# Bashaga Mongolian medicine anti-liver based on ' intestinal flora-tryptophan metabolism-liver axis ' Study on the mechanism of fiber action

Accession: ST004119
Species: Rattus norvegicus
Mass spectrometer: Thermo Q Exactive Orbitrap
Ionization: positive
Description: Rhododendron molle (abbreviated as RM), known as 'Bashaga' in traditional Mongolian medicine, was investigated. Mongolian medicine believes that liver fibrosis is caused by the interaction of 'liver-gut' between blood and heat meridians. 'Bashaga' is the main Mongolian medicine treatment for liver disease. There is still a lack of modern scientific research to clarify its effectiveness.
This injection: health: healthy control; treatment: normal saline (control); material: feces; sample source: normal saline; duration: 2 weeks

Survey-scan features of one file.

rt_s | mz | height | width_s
386 | 473.3267 | 1.0e6 | 9
386 | 413.3420 | 5.9e5 | 13
386 | 319.6847 | 2.5e5 | 9
386 | 260.1292 | 2.3e5 | 19
386 | 401.3419 | 1.9e5 | 17
386 | 195.0095 | 1.4e5 | 22
386 | 226.0124 | 1.3e5 | 46
388 | 284.2950 | 2.0e6 | 13
388 | 407.3311 | 8.1e5 | 15
388 | 367.2459 | 7.2e5 | 24
388 | 189.1640 | 4.8e5 | 15
388 | 311.6985 | 4.3e5 | 9
388 | 358.3319 | 4.2e5 | 7
388 | 249.1851 | 4.2e5 | 11
388 | 320.6850 | 2.5e5 | 11
388 | 468.2598 | 2.4e5 | 13
388 | 192.0657 | 2.2e5 | 7
388 | 231.1747 | 1.6e5 | 22
388 | 110.0239 | 1.3e5 | 17
390 | 230.0636 | 9.7e5 | 9
390 | 112.5201 | 4.1e5 | 35
390 | 328.3211 | 3.5e5 | 11
390 | 344.2799 | 3.4e5 | 9
390 | 445.3320 | 3.2e5 | 11
390 | 411.2891 | 2.8e5 | 11
390 | 457.2948 | 1.6e5 | 9
390 | 444.3196 | 1.3e5 | 11
392 | 631.3590 | 5.1e5 | 13
392 | 463.3421 | 3.2e5 | 13
392 | 337.2740 | 2.8e5 | 9
392 | 429.3003 | 2.3e5 | 13
392 | 517.3509 | 2.3e5 | 43
392 | 599.3926 | 2.2e5 | 13
392 | 586.3590 | 2.1e5 | 13
392 | 531.3660 | 1.4e5 | 9
392 | 174.1491 | 1.3e5 | 54
395 | 326.3783 | 2.0e6 | 9
395 | 462.2594 | 1.6e6 | 9
395 | 422.2663 | 1.3e6 | 9
395 | 299.2583 | 1.2e6 | 9
